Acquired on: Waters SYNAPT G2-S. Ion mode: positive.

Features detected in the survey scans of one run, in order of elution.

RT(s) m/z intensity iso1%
1053 332.057 5.5e2 -
1053 253.223 4.5e2 -
1054 658.499 3.9e2 -
1054 725.510 3.7e2 -
1054 540.155 3.6e2 -
1054 430.434 3.3e2 -
1054 721.493 3.2e2 -
1054 517.162 3.1e2 -
1054 407.184 2.8e2 -
1055 332.304 4.3e2 -
1055 531.524 3.7e2 -
1055 710.196 2.9e2 -
1056 357.007 4.4e2 -
1056 709.119 4.0e2 -
1056 261.073 4.0e2 -
1056 751.224 3.7e2 -
1056 125.106 3.0e2 -
1057 726.219 5.1e2 -
1057 803.234 4.8e2 75
1057 703.525 4.5e2 -
1058 692.591 4.2e2 -
1058 277.101 3.5e2 -
1058 505.098 3.2e2 -
1058 333.051 3.1e2 -
1059 615.447 3.5e2 -
1060 209.086 3.5e2 -
1060 457.155 3.0e2 -
1060 526.423 2.9e2 -
1060 395.115 2.8e2 -
1061 529.509 3.7e2 -
1061 430.083 3.7e2 -
1061 430.157 3.4e2 -
1061 570.448 3.2e2 -
1061 346.306 2.9e2 -
1062 214.250 4.9e2 -
1063 152.068 4.2e2 -
1063 377.089 3.7e2 -
1063 523.592 3.3e2 -
1063 637.458 3.2e2 -
1063 489.313 2.9e2 -
1064 447.131 3.2e2 -
1066 389.387 5.3e2 -
1066 374.372 4.6e2 -
1066 332.299 3.7e2 -
1067 725.218 6.0e2 -
1067 494.193 4.9e2 -
1067 512.409 3.6e2 -
1067 468.383 3.1e2 -
1067 227.108 3.0e2 -
1068 330.095 4.3e2 -
1068 682.567 4.0e2 -
1068 297.042 3.0e2 -
1069 372.087 3.8e2 -
1069 387.121 3.1e2 -
1069 174.087 2.9e2 -
1069 659.975 2.8e2 -
1070 788.881 4.5e2 -
1072 502.490 5.2e2 -
1072 277.114 3.6e2 -
1073 689.192 5.9e2 -
1073 209.170 4.6e2 -
1074 703.529 3.3e2 -
1076 375.209 3.8e2 -
1077 403.406 4.0e2 -
1078 692.589 3.3e2 -
1078 387.092 3.1e2 -
1079 417.118 4.2e2 -
1079 363.305 4.1e2 -
1079 639.268 4.1e2 -
1079 725.220 3.7e2 -
1079 751.218 3.1e2 -
1079 415.146 3.1e2 -
1079 233.075 3.1e2 -
1079 371.058 2.8e2 -
1080 489.311 3.1e2 -
1082 519.131 5.9e2 -
1082 417.106 3.8e2 -
1082 453.201 3.4e2 -
1082 544.162 3.4e2 -
1084 178.131 3.7e2 -
1084 361.086 2.9e2 -
1085 171.147 4.5e2 -
1085 420.232 3.7e2 -
1086 253.045 4.5e2 -
1086 637.296 4.1e2 -
1087 403.105 4.3e2 -
1088 332.352 4.4e2 -
1088 275.090 3.0e2 -
1089 473.131 4.7e2 -
1089 621.388 3.5e2 -
1090 365.152 4.4e2 -
1090 366.408 4.2e2 -
1090 430.083 3.1e2 -
1090 692.594 3.0e2 -
1090 118.064 2.8e2 -
1092 303.063 5.5e2 -
1092 571.588 3.9e2 -
1092 557.085 3.9e2 -
1093 500.474 4.9e2 -
1093 266.999 3.7e2 -
